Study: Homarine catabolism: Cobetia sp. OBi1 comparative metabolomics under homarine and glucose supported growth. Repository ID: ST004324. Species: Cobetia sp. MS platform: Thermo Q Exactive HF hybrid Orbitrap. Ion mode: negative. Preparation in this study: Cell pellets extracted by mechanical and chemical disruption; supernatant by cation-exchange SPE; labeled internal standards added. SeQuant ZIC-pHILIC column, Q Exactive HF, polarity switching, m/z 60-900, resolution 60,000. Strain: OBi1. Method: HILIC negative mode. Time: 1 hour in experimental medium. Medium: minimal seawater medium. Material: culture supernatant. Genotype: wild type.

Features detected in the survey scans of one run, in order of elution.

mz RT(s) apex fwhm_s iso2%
215.083 308 6.9e4 9 -
117.928 308 6.8e4 16 -
133.051 308 3.2e5 5 -
146.072 308 1.5e5 9 -
265.158 308 7.1e4 24 -
87.019 309 7.5e4 23 -
125.035 309 5.9e4 15 -
159.011 311 5.9e4 6 -
257.240 311 5.4e4 6 -
448.181 312 6.3e4 9 -
460.084 313 1.1e5 28 -
190.002 313 7.6e4 15 -
112.039 313 7.1e4 9 -
241.218 313 6.2e4 7 -
120.056 315 4.2e5 4 -
145.051 315 4.1e5 4 -
130.040 315 3.6e5 4 -
105.045 315 3.5e5 4 -
133.051 315 3.4e5 4 -
121.051 315 3.2e5 5 -
148.051 315 2.8e5 4 -
171.067 315 2.8e5 3 -
159.067 315 2.7e5 4 -
134.035 315 2.7e5 4 -
118.040 315 2.6e5 5 -
131.036 315 2.5e5 4 -
92.024 315 2.5e5 4 -
136.051 315 2.4e5 5 -
163.062 315 2.4e5 4 -
124.051 315 1.7e5 5 -
93.008 315 1.1e5 15 -
189.078 315 1.0e5 5 -
160.040 315 8.3e4 24 -
451.946 316 1.3e5 22 -
238.089 316 6.7e4 24 -
61.017 317 9.5e4 18 -
128.034 317 6.2e4 17 -
100.003 317 5.8e4 10 -
61.998 318 2.0e5 15 -
65.013 320 4.1e5 6 -
